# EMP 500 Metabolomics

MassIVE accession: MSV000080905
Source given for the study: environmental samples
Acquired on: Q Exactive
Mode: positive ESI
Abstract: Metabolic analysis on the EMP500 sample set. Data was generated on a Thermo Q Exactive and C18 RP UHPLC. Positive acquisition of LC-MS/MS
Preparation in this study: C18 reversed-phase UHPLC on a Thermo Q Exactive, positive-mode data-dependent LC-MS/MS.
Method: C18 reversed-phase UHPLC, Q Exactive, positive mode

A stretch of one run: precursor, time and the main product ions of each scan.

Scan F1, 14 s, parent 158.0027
strong (>30%): 117.9905 136.0011
medium (5-30%): 58.9538 90.9767 99.9798 125.0025 130.0166 131.0190 155.0296 156.0285

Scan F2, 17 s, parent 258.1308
strong (>30%): 155.0679 171.0628 258.1309

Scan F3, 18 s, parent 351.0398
strong (>30%): 205.0544 223.0664 333.0665 351.0388
medium (5-30%): 96.9219 101.0084 119.0189 143.0190 145.0343 157.0348 161.0298 163.0451 175.0451 224.0679 241.0768 277.0890 289.0764 305.0710 307.0863 315.0547 323.0822
weak (<5%): 293.0624

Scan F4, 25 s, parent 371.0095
strong (>30%): 145.0346 163.0451 189.0243 237.0243 239.0399 265.0189 283.0294 309.0085 327.0194
medium (5-30%): 143.0190 161.0296 167.0555 171.0138 185.0659 211.0451 215.0037 233.0144 255.0348 257.0504 284.0314 301.0399 371.0095

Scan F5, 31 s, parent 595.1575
strong (>30%): 317.0555
medium (5-30%): 149.0122 199.0277 217.0385 299.0432 318.0588
weak (<5%): 273.0643

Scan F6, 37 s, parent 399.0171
strong (>30%): 174.0074 287.9847 314.0541 357.9907 376.0017
medium (5-30%): 155.9967 179.0015 192.0178 197.0118 236.0783 252.0546 252.0863 270.0652 278.0327 296.0438 305.9950 333.9911 377.0050
weak (<5%): 146.0270 180.0115 234.0434 250.0161

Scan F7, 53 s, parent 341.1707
strong (>30%): 155.0816 341.1710
medium (5-30%): 87.0442 262.0688 271.9907 295.8925
weak (<5%): 76.1034 80.9476 174.0529 186.8188 200.8465 230.2031

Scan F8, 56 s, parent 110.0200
strong (>30%): 87.0041
medium (5-30%): 56.9652 77.9989 79.0180 88.0232 96.0093 105.0033
weak (<5%): 88.0041

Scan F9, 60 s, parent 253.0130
strong (>30%): 211.9863 229.9974
medium (5-30%): 56.9652 120.0810 126.0312 136.0619 248.0084
weak (<5%): 60.0448 87.0442

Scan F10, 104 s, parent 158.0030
strong (>30%): 97.0076 106.9919 125.0026
medium (5-30%): 55.9349 78.9971 128.9507 131.0492 135.9454 146.9613 153.9561
weak (<5%): 125.9608

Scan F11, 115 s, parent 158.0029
strong (>30%): 97.0077 106.9920 125.0026
medium (5-30%): 55.9349 78.9971 128.9508 135.9455 146.9614 153.9561
weak (<5%): 90.9477 125.9610

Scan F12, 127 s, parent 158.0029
strong (>30%): 97.0077 106.9920 125.0026
medium (5-30%): 55.9349 74.9311 78.9972 128.9507 135.9453 146.9612 153.9561
weak (<5%): 90.9478
